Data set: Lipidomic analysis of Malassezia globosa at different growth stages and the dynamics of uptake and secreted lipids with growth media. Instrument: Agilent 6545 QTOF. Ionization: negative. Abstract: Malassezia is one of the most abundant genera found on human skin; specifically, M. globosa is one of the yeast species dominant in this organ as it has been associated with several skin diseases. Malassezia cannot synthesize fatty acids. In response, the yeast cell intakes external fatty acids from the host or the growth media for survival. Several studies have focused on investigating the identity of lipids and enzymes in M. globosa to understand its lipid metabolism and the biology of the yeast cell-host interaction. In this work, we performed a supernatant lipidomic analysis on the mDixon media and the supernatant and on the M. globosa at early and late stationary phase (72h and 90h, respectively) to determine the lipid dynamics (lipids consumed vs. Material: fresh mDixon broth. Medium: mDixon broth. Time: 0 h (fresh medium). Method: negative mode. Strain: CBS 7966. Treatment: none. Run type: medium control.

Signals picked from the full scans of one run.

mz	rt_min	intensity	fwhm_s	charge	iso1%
125.900	7.46	1.3e3	4	-	-
174.024	7.48	1.2e3	6	-	-
267.234	7.48	1.8e3	4	-	-
417.323	7.49	2.7e3	3	1	32
239.060	7.50	2.5e3	3	-	-
314.079	7.50	1.8e3	1	-	-
327.182	7.51	2.1e3	1	-	-
461.310	7.51	1.5e3	6	-	-
241.145	7.51	1.1e3	5	-	-
457.299	7.52	3.1e3	6	-	-
303.201	7.52	3.1e3	4	-	-
399.293	7.52	2.4e3	4	-	-
368.266	7.52	2.1e3	4	-	-
146.012	7.52	1.9e3	5	-	-
481.335	7.52	1.9e3	5	-	-
104.021	7.52	1.9e3	3	-	-
217.035	7.52	1.4e3	4	-	-
305.250	7.52	1.3e3	3	-	-
352.256	7.52	1.2e3	4	-	-
526.356	7.52	1.1e3	5	-	-
430.268	7.52	1.1e3	4	-	-
397.228	7.53	2.1e3	4	-	-
452.295	7.53	1.8e3	5	-	-
500.286	7.53	1.4e3	3	-	-
416.324	7.53	1.4e3	9	-	-
455.301	7.53	1.3e3	3	-	-
382.241	7.53	1.3e3	3	-	-
447.296	7.53	1.2e3	3	-	-
132.015	7.53	3.4e3	4	-	-
719.564	7.53	3.2e3	3	1	67
585.488	7.53	3.2e3	4	-	-
239.096	7.53	2.5e3	3	-	-
410.329	7.53	2.2e3	5	-	-
471.382	7.53	2.2e3	4	1	29
647.512	7.53	2.1e3	3	-	-
381.248	7.53	2.1e3	4	-	-
405.269	7.53	2.0e3	3	-	-
175.003	7.53	1.9e3	3	-	-
471.310	7.53	1.9e3	5	-	-
386.258	7.53	1.8e3	4	-	-
219.028	7.53	1.7e3	6	-	-
481.282	7.53	1.7e3	3	-	-
417.225	7.53	1.7e3	5	-	-
509.254	7.53	1.6e3	3	-	-
706.547	7.53	1.5e3	4	-	-
728.547	7.53	1.3e3	3	1	65
394.265	7.53	1.2e3	3	-	-
765.538	7.53	1.2e3	2	-	-
928.804	7.53	1.2e3	3	-	-
353.288	7.53	1.2e3	4	-	-
313.219	7.53	1.1e3	6	-	-
454.266	7.54	3.3e3	3	-	-
707.547	7.54	3.2e3	4	1	42
321.212	7.54	3.2e3	4	-	-
373.258	7.54	3.1e3	2	-	-
411.260	7.54	2.9e3	4	-	-
117.000	7.54	2.7e3	3	-	-
459.295	7.54	2.4e3	5	-	-
469.284	7.54	2.4e3	4	1	43
422.232	7.54	2.3e3	4	-	-
218.031	7.54	2.3e3	5	-	-
467.269	7.54	2.0e3	3	-	-
940.763	7.54	2.0e3	3	-	-
383.243	7.54	1.9e3	3	-	-
455.284	7.54	1.9e3	3	-	-
744.510	7.54	1.8e3	3	-	-
725.643	7.54	1.8e3	4	-	-
471.261	7.54	1.7e3	2	-	-
939.749	7.54	1.7e3	3	-	-
716.496	7.54	1.6e3	3	-	-
1302.995	7.54	1.6e3	3	1	80
443.350	7.54	1.6e3	4	-	-
723.597	7.54	1.5e3	3	-	-
959.777	7.54	1.4e3	2	1	65
453.330	7.54	1.4e3	4	-	-
499.327	7.54	1.3e3	4	-	-
1180.015	7.54	1.3e3	2	1	87
475.327	7.54	1.3e3	4	-	-
410.260	7.54	1.3e3	2	-	-
734.564	7.54	1.3e3	3	-	-
485.308	7.54	1.3e3	2	-	-
499.307	7.54	1.2e3	4	-	-
473.284	7.54	1.2e3	6	-	-
454.295	7.54	1.2e3	4	-	-
704.514	7.54	1.2e3	4	-	-
499.273	7.54	1.1e3	3	-	-
717.494	7.54	3.3e3	3	1	52
609.510	7.54	3.2e3	3	1	45
465.306	7.54	3.1e3	4	1	46
745.508	7.54	3.0e3	3	1	58
426.255	7.54	3.0e3	4	-	-
941.764	7.54	2.9e3	3	1	54
381.175	7.54	2.9e3	4	-	-
705.515	7.54	2.6e3	4	1	52
139.007	7.54	2.4e3	6	-	-
191.016	7.54	2.3e3	3	-	-
913.755	7.54	1.9e3	3	-	-
283.288	7.54	1.9e3	4	-	-
691.519	7.54	1.8e3	3	-	-
695.563	7.54	1.7e3	4	1	34
